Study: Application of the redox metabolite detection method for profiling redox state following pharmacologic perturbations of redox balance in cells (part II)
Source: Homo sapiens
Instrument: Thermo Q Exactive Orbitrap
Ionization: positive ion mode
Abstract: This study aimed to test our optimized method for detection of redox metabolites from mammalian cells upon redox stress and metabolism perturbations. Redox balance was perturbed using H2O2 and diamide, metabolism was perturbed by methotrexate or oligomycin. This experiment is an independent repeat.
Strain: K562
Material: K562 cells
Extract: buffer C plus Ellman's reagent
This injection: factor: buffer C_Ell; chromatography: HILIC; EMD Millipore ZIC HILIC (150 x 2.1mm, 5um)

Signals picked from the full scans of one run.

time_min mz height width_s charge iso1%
3.17 250.093 1.6e5 11 - -
3.17 128.070 1.6e5 15 - -
3.17 785.650 1.5e5 34 - -
3.17 304.084 1.5e5 13 - -
3.17 171.185 1.2e5 30 - -
3.17 393.018 1.1e5 13 - -
3.17 760.654 1.0e5 19 - -
3.17 298.185 1.0e5 11 - -
3.17 149.013 9.7e4 19 - -
3.17 817.646 8.4e4 19 - -
3.17 724.525 8.3e4 24 - -
3.17 266.138 7.5e4 13 - -
3.17 87.511 7.1e4 15 - -
3.21 272.112 4.2e5 30 - -
3.21 156.065 2.9e5 58 - -
3.21 131.162 2.1e5 110 - -
3.21 141.066 1.6e5 17 - -
3.21 792.587 1.0e5 24 - -
3.21 238.227 8.2e4 21 - -
3.24 482.905 5.2e5 26 1 17
3.24 113.071 2.6e5 11 - -
3.24 194.084 2.3e5 73 - -
3.24 504.887 1.9e5 15 - -
3.24 126.066 1.5e5 11 - -
3.24 498.879 1.3e5 24 - -
3.24 161.092 1.2e5 15 - -
3.24 241.154 1.2e5 43 - -
3.24 179.107 8.4e4 24 - -
3.24 126.055 7.7e4 13 - -
3.24 154.086 7.1e4 24 - -
3.24 289.248 6.6e4 9 - -
3.24 239.175 5.8e4 11 - -
3.28 505.981 1.1e6 30 1 19
3.28 269.138 4.3e5 30 - -
3.28 414.168 3.8e5 24 1 21
3.28 234.133 3.5e5 30 - -
3.28 244.154 2.8e5 17 - -
3.28 314.195 1.7e5 28 - -
3.28 440.267 1.4e5 30 - -
3.28 197.103 1.3e5 13 - -
3.28 800.614 7.7e4 9 - -
3.28 492.404 7.5e4 11 - -
3.28 207.159 6.7e4 15 - -
3.28 193.133 5.4e4 15 - -
3.31 459.414 8.8e4 11 - -
3.31 173.201 8.0e4 15 - -
3.31 211.180 7.0e4 17 - -
3.31 488.300 6.6e4 15 - -
3.31 186.196 6.3e4 13 - -
3.35 204.123 2.0e5 24 - -
3.35 353.172 1.5e5 9 - -
3.35 172.096 1.4e5 21 - -
3.35 198.127 1.3e5 90 - -
3.35 383.399 9.8e4 26 - -
3.35 304.247 7.0e4 19 - -
3.35 270.141 6.7e4 9 - -
3.35 228.123 5.1e4 9 - -
3.39 479.944 8.0e5 34 1 18
3.39 472.914 3.1e5 17 - -
3.39 252.053 2.1e5 11 - -
3.39 391.072 2.0e5 24 - -
3.39 127.039 1.9e5 13 - -
3.39 74.099 1.8e5 9 - -
3.39 147.076 1.7e5 21 - -
3.39 804.988 1.0e5 9 - -
3.39 664.461 9.1e4 21 - -
3.39 725.168 5.8e4 11 - -
3.39 561.473 5.4e4 9 - -
3.42 709.195 3.6e5 34 - -
3.42 513.356 1.4e5 28 - -
3.42 136.021 1.2e5 39 - -
3.42 351.100 1.2e5 21 - -
3.42 461.253 1.2e5 17 - -
3.42 432.387 9.9e4 17 - -
3.42 182.165 6.2e4 15 - -
3.42 392.287 6.2e4 9 - -
3.46 331.108 2.0e5 15 - -
3.46 153.066 1.8e5 9 - -
3.46 154.061 1.7e5 15 - -
3.46 217.121 1.7e5 9 - -
3.46 273.184 1.5e5 11 - -
3.46 610.182 1.2e5 32 - -
3.46 286.103 1.2e5 15 - -
3.46 158.117 1.1e5 21 - -
3.46 620.435 1.1e5 41 - -
3.46 120.055 7.5e4 24 - -
3.49 375.097 9.8e5 28 1 21
3.49 104.070 3.3e5 88 - -
3.49 426.205 3.0e5 28 - -
3.49 803.041 1.9e5 19 - -
3.49 167.081 1.8e5 32 - -
3.49 279.133 1.5e5 41 - -
3.49 161.096 1.5e5 109 - -
3.49 645.064 1.4e5 11 - -
3.49 669.202 1.3e5 17 - -
3.49 251.185 1.0e5 28 - -
3.49 203.183 1.0e5 17 - -
3.49 444.331 9.9e4 34 - -
3.49 460.269 9.4e4 28 - -
3.49 252.997 8.5e4 28 - -
3.49 364.136 8.2e4 21 - -
3.49 212.143 8.0e4 9 - -
3.49 358.295 6.8e4 9 - -
3.49 233.091 6.3e4 9 - -
3.53 331.001 3.2e5 84 - -
3.53 310.129 2.9e5 30 - -
3.53 910.846 2.0e5 21 - -
3.53 245.149 2.0e5 41 - -
3.53 399.126 1.8e5 21 - -
3.53 356.114 1.8e5 17 - -
3.53 142.086 1.6e5 15 - -
3.53 422.976 1.3e5 21 - -
3.53 472.275 9.9e4 24 - -
3.53 257.152 9.0e4 15 - -
3.56 170.073 8.2e5 13 - -
3.56 121.039 4.3e5 15 - -
3.56 229.154 4.1e5 32 - -
3.56 146.027 3.7e5 19 - -
3.56 599.056 3.2e5 28 1 33
3.56 356.278 2.8e5 141 - -
3.56 170.071 2.4e5 13 - -
3.56 177.127 2.2e5 122 - -
3.56 710.198 1.8e5 24 - -
3.56 199.169 1.7e5 67 - -
3.56 240.101 1.5e5 11 - -
3.56 344.181 1.4e5 28 - -
3.56 232.142 1.4e5 13 - -
3.56 285.132 1.2e5 17 - -
3.56 482.403 1.1e5 9 - -
3.56 773.586 9.7e4 34 - -
3.56 195.076 9.6e4 15 - -
3.56 330.190 5.5e4 13 - -
3.60 134.060 9.2e5 11 - -
3.60 355.111 7.4e5 28 - -
3.60 900.857 6.3e5 23 1 39
3.60 113.071 5.1e5 13 - -
3.60 151.061 5.0e5 9 - -
3.60 171.078 4.7e5 11 - -
3.60 139.050 3.6e5 15 - -
3.60 124.075 3.2e5 13 - -
3.60 478.000 2.4e5 23 - -
3.60 113.034 1.4e5 9 - -
3.60 576.409 1.4e5 19 - -
3.60 143.154 1.3e5 90 - -
3.60 118.501 7.2e4 9 - -
3.64 118.122 5.4e5 17 - -
3.64 283.103 4.9e5 21 - -
3.64 894.848 2.9e5 21 - -
3.64 163.133 2.2e5 129 - -
3.64 523.955 2.2e5 15 - -
3.64 445.724 2.1e5 11 - -
3.64 532.384 1.9e5 30 - -
3.64 123.091 1.7e5 38 - -
3.64 233.150 1.5e5 23 - -
3.64 194.117 1.5e5 111 - -
3.64 227.175 1.1e5 45 - -
3.64 86.060 9.3e4 19 - -
3.67 151.061 7.1e5 11 - -
3.67 150.112 5.4e5 17 - -
3.67 473.973 3.3e5 23 - -
3.67 473.980 2.6e5 19 - -
3.67 122.096 2.5e5 58 - -
3.67 445.917 1.5e5 9 - -
3.67 83.060 1.4e5 36 - -
3.67 664.016 1.3e5 17 - -
3.67 534.009 1.2e5 15 - -
3.67 235.169 1.1e5 30 - -
3.67 330.008 8.9e4 32 - -
3.71 662.020 4.9e5 28 - -
3.71 312.129 3.2e5 17 - -
3.71 339.344 1.8e5 118 - -
3.71 896.846 1.5e5 13 - -
3.71 97.651 1.3e5 21 - -
3.71 730.535 8.9e4 9 - -
3.71 76.356 8.8e4 15 - -
3.71 183.149 7.9e4 34 - -
3.71 768.586 6.5e4 9 - -
3.74 446.009 1.0e6 30 - -
3.74 532.014 6.8e5 26 1 23
3.74 502.039 5.9e5 28 1 22
3.74 199.027 4.8e5 17 - -
3.74 445.935 4.3e5 26 - -
3.74 143.081 3.7e5 13 - -
3.74 440.267 2.0e5 34 - -
3.74 201.023 1.9e5 13 - -
3.74 97.652 1.6e5 19 - -
3.74 116.070 1.3e5 36 - -
3.74 176.070 1.1e5 11 - -
3.74 215.139 1.0e5 8 - -
3.74 159.149 9.7e4 13 - -
3.74 97.100 9.0e4 13 - -
3.74 76.356 8.5e4 23 - -
3.78 449.967 9.8e5 28 1 19
3.78 688.216 9.0e5 70 - -
3.78 420.331 6.2e5 395 1 24
3.78 190.107 4.0e5 81 - -
3.78 131.034 2.9e5 8 - -
3.78 111.493 2.5e5 30 - -
3.78 199.071 2.5e5 19 - -
3.78 447.940 1.9e5 13 - -
